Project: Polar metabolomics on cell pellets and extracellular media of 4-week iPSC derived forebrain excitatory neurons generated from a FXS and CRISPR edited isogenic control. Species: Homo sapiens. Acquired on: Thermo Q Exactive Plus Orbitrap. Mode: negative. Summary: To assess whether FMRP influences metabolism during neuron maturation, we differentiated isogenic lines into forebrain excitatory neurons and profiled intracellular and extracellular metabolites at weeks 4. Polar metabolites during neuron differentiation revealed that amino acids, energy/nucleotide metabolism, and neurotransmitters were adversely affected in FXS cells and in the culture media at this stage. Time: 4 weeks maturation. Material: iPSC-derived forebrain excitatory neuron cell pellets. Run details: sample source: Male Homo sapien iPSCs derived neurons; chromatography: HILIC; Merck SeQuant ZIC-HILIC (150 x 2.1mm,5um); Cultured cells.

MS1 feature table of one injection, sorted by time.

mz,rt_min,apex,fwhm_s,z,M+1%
126.066,4.56,2.0e5,7,-,-
265.085,4.56,1.9e5,13,-,-
211.062,4.56,1.9e5,10,-,-
112.014,4.56,1.9e5,9,-,-
256.121,4.56,1.9e5,21,-,-
263.105,4.56,1.9e5,20,-,-
226.093,4.56,1.7e5,10,-,-
174.086,4.56,1.7e5,17,-,-
275.126,4.56,1.7e5,4,-,-
164.065,4.58,3.8e5,14,-,-
282.111,4.58,3.1e5,21,-,-
314.101,4.58,3.1e5,13,-,-
189.089,4.58,2.8e5,20,-,-
171.102,4.58,2.1e5,30,-,-
195.052,4.58,1.9e5,14,-,-
181.050,4.61,5.9e5,21,-,-
230.068,4.61,4.6e5,21,-,-
268.096,4.61,3.2e5,20,-,-
106.043,4.61,3.0e5,6,-,-
198.042,4.61,2.3e5,21,-,-
145.039,4.61,2.1e5,9,-,-
120.043,4.61,1.8e5,16,-,-
185.070,4.61,1.7e5,6,-,-
343.073,4.63,5.9e5,32,1,26
136.014,4.63,4.4e5,37,-,-
123.030,4.63,4.2e5,44,-,-
156.041,4.63,2.6e5,16,-,-
84.044,4.63,2.5e5,36,-,-
201.041,4.63,2.4e5,20,-,-
185.057,4.63,2.1e5,10,-,-
125.054,4.63,1.9e5,23,-,-
143.070,4.63,1.8e5,20,-,-
254.080,4.63,1.7e5,7,-,-
322.077,4.63,1.7e5,26,-,-
225.089,4.65,1.2e6,38,-,-
220.084,4.65,4.1e5,14,-,-
142.050,4.65,3.2e5,182,-,-
176.093,4.65,2.9e5,21,-,-
171.030,4.65,2.8e5,48,-,-
216.052,4.65,2.8e5,53,-,-
